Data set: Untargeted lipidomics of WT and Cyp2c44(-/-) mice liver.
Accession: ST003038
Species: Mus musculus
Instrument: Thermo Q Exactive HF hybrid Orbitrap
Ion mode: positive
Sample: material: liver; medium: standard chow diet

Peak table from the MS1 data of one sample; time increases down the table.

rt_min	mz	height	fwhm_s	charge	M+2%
5.37	1033.6471	2.5e6	4	1	-
5.37	933.5948	1.8e6	4	1	-
5.38	313.2732	4.2e6	7	1	-
5.38	379.3202	2.5e6	10	1	-
5.38	476.2729	2.3e6	7	1	-
5.38	451.8884	1.9e6	6	-	-
5.38	456.7148	1.8e6	6	-	-
5.38	852.6362	1.4e6	4	-	-
5.38	301.2159	1.4e6	6	-	-
5.38	480.1560	1.1e6	4	-	-
5.40	982.6852	7.6e6	4	1	-
5.40	1360.8611	7.4e6	5	1	33
5.40	436.2812	4.1e6	6	1	-
5.40	482.3235	4.1e6	5	1	-
5.40	608.3904	1.1e6	5	-	-
5.41	528.3915	1.1e7	5	-	-
5.41	1050.7473	4.9e6	4	1	21
5.41	590.3811	2.3e6	5	1	-
5.41	551.3798	1.4e6	6	-	-
5.41	1428.9243	1.1e6	4	1	-
5.43	285.2211	7.2e6	8	1	-
5.43	321.2422	2.6e6	10	1	-
5.43	1017.6883	2.3e6	8	-	-
5.43	522.1279	2.2e6	5	-	-
5.43	1115.7237	1.9e6	5	1	-
5.43	522.5691	1.7e6	6	-	-
5.43	676.4188	1.5e6	11	1	-
5.43	644.4089	1.4e6	4	-	-
5.43	1001.6572	1.1e6	5	-	-
5.45	452.3729	8.7e6	5	1	-
5.45	560.3111	3.8e6	5	1	-
5.45	510.3561	2.1e6	5	1	-
5.45	1059.6630	1.4e6	5	1	-
5.45	468.3879	1.1e6	4	-	-
5.47	360.3622	2.0e6	4	-	-
5.47	403.2839	1.9e6	4	-	-
5.47	924.4729	1.9e6	18	1	-
5.47	638.4036	1.6e6	8	1	-
5.47	530.3234	1.5e6	5	-	-
5.48	626.3673	5.5e6	5	1	-
5.48	464.3726	1.6e6	5	-	-
5.48	439.2819	1.1e6	4	-	-
5.50	324.2897	6.8e6	5	1	-
5.50	362.2173	2.6e6	52	1	-
5.50	318.1912	2.5e6	59	-	-
5.50	444.3835	2.2e6	4	-	-
5.50	576.3301	1.8e6	6	-	-
5.50	624.3877	1.6e6	5	-	-
5.50	424.3631	1.2e6	4	-	-
5.51	694.4300	3.0e6	6	1	11
5.51	323.2582	3.0e6	6	1	-
5.51	378.2121	2.7e6	58	1	-
5.51	632.3931	2.2e6	5	1	-
5.51	652.4193	1.3e6	10	1	-
5.53	440.3727	2.6e6	6	1	-
5.53	352.3204	1.6e6	5	-	-
5.53	730.4287	1.4e6	9	1	-
5.53	423.3099	1.3e6	4	-	-
5.55	552.3286	2.3e6	9	1	-
5.55	598.3865	2.0e6	4	-	-
5.55	933.5960	1.8e6	7	1	-
5.55	409.3308	1.7e6	6	-	-
5.56	620.3931	6.9e6	8	1	-
5.56	441.2396	5.5e6	4	1	-
5.56	403.2841	2.8e6	4	1	-
5.56	1438.9084	2.8e6	5	1	-
5.58	506.3231	2.8e6	5	1	-
5.58	502.2898	2.8e6	8	1	-
5.58	339.2893	2.1e6	8	1	-
5.58	508.3393	1.7e6	5	-	-
5.58	462.2965	1.2e6	6	-	-
5.60	540.3655	8.4e6	5	1	7
5.60	480.3730	1.1e6	8	-	-
5.62	564.3297	7.5e6	7	1	-
5.62	259.2057	7.4e6	6	1	-
5.62	608.3925	5.8e6	5	1	-
5.62	411.3468	5.6e6	5	1	-
5.62	622.3728	4.7e6	9	1	-
5.62	496.3989	4.4e6	5	1	-
5.62	544.3368	3.2e6	5	-	-
5.62	428.3734	3.0e6	11	1	-
5.62	414.3573	2.9e6	22	1	-
5.62	453.3934	1.3e6	5	-	-
5.63	502.3262	4.3e6	4	1	-
5.63	436.3418	2.8e6	4	-	-
5.63	652.3837	1.8e6	6	1	-
5.63	438.4054	1.5e6	6	-	-
5.65	570.3533	4.0e6	5	1	-
5.65	624.3885	2.9e6	5	1	-
5.65	441.2976	1.5e6	6	-	-
5.65	323.2947	1.3e6	7	-	-
5.65	542.4408	1.2e6	20	-	-
5.66	666.3992	4.2e6	6	1	-
5.66	734.4616	1.7e6	9	1	-
5.66	379.2842	1.2e6	10	-	-
5.66	570.4576	1.1e6	7	-	-
5.68	637.3066	5.9e6	4	-	-
5.68	636.3884	1.8e6	9	1	-
5.68	638.4040	1.7e6	6	-	-
5.70	578.3457	2.7e6	7	1	-
5.70	466.3887	1.4e6	6	-	-
5.72	668.3908	1.1e7	3	1	-
5.72	548.3107	4.8e6	5	-	-
5.72	478.3890	4.1e6	5	1	-
5.72	346.2954	1.3e6	4	-	-
5.73	622.4092	1.0e7	7	1	7
5.73	518.3212	9.4e6	4	-	-
5.73	660.4245	9.0e6	3	1	-
5.73	620.3936	6.6e6	5	1	-
5.73	644.3908	4.5e6	3	1	-
5.73	544.3369	4.4e6	3	1	-
5.73	570.3533	4.1e6	3	-	-
5.73	502.2901	3.1e6	3	-	-
5.73	682.4041	3.1e6	3	-	-
5.73	498.4152	3.0e6	5	1	-
5.73	420.3319	2.9e6	4	1	-
5.73	642.3755	2.8e6	3	-	-
5.73	490.3890	2.6e6	4	-	-
5.73	722.4618	2.4e6	4	1	-
5.73	616.3613	2.3e6	9	1	-
5.73	666.4351	2.2e6	4	-	-
5.73	440.3728	2.0e6	6	-	-
5.73	662.4031	2.0e6	7	1	-
5.73	341.1573	1.9e6	6	-	-
5.73	744.4451	1.8e6	3	-	-
5.73	411.1992	1.7e6	6	-	-
5.73	688.3817	1.6e6	3	-	-
5.73	704.4511	1.6e6	6	1	-
5.73	399.1994	1.4e6	6	-	-
5.73	526.4310	1.4e6	8	-	-
5.73	385.1838	1.4e6	6	-	-
5.73	574.3865	1.2e6	4	-	-
5.73	439.2303	1.1e6	6	-	-
5.74	520.3159	1.0e7	3	-	-
5.74	581.3607	8.3e6	4	1	-
5.74	536.3707	5.3e6	5	1	-
5.74	704.4874	5.1e6	4	1	-
5.74	528.3416	4.9e6	3	1	-
5.74	535.3178	4.2e6	4	-	-
5.74	356.3524	3.8e6	4	1	-
5.74	425.2664	2.8e6	4	-	-
5.74	320.2587	2.7e6	4	-	-
5.74	956.5120	2.5e6	3	-	-
5.74	634.4091	2.2e6	4	1	-
5.74	397.1834	2.2e6	6	-	-
5.74	658.4099	2.1e6	3	1	-
5.74	477.3554	2.1e6	6	-	-
5.74	464.4213	2.0e6	5	-	-
5.74	339.1417	2.0e6	5	-	-
5.74	468.4047	2.0e6	4	-	-
5.74	302.3055	1.8e6	7	-	-
5.74	566.3455	1.8e6	4	-	-
5.74	455.2250	1.7e6	6	-	-
5.74	648.3884	1.6e6	6	-	-
5.74	522.3185	1.5e6	6	-	-
5.74	441.2094	1.5e6	6	-	-
5.74	580.3257	1.3e6	7	-	-
5.74	533.3792	1.3e6	7	1	-
5.74	369.1521	1.3e6	5	-	-
5.74	676.4192	1.2e6	5	-	-
5.74	300.2898	1.2e6	8	-	-
5.74	547.3963	1.2e6	7	-	-
5.74	383.1678	1.2e6	6	-	-
5.74	549.4114	1.2e6	6	-	-
5.76	417.2401	9.0e6	3	1	-
5.76	443.2554	5.8e6	3	1	-
5.76	349.2718	3.9e6	3	-	-
5.76	636.4054	3.6e6	4	1	-
5.76	396.3106	2.6e6	5	-	-
5.76	566.3821	2.2e6	5	1	-
5.76	353.1573	2.1e6	6	-	-
5.76	295.1155	1.7e6	5	-	-
5.76	632.3922	1.6e6	4	-	-
5.76	505.3865	1.5e6	7	-	-
5.76	732.4464	1.5e6	4	-	-
5.76	381.1888	1.5e6	6	-	-
5.76	433.3294	1.4e6	14	-	-
5.76	413.1783	1.4e6	6	-	-
5.76	437.3620	1.3e6	18	-	-
5.76	203.2237	1.2e6	12	-	-
5.76	309.1311	1.1e6	5	-	-
5.77	506.3246	1.1e7	5	1	-
5.77	476.3947	2.0e6	4	1	-
5.79	549.3392	3.4e6	5	1	-
5.79	422.3262	3.2e6	4	-	-
5.79	654.4353	2.3e6	3	-	-
5.79	412.2879	2.1e6	3	-	-
5.79	434.2711	1.7e6	5	-	-
5.79	692.4148	1.6e6	6	1	-
5.79	875.5905	1.5e6	4	-	-
5.79	493.3129	1.5e6	3	-	-
5.79	460.2784	1.2e6	5	-	-
5.80	393.2403	7.8e6	4	1	-
5.80	468.3083	6.2e6	5	1	-
5.80	420.3834	6.2e6	4	1	-
5.80	337.2738	4.7e6	5	-	-
5.80	263.2370	4.5e6	5	-	-
5.80	731.5449	3.0e6	5	1	-
5.80	544.3838	2.8e6	5	1	-
5.80	458.3839	2.2e6	14	1	-
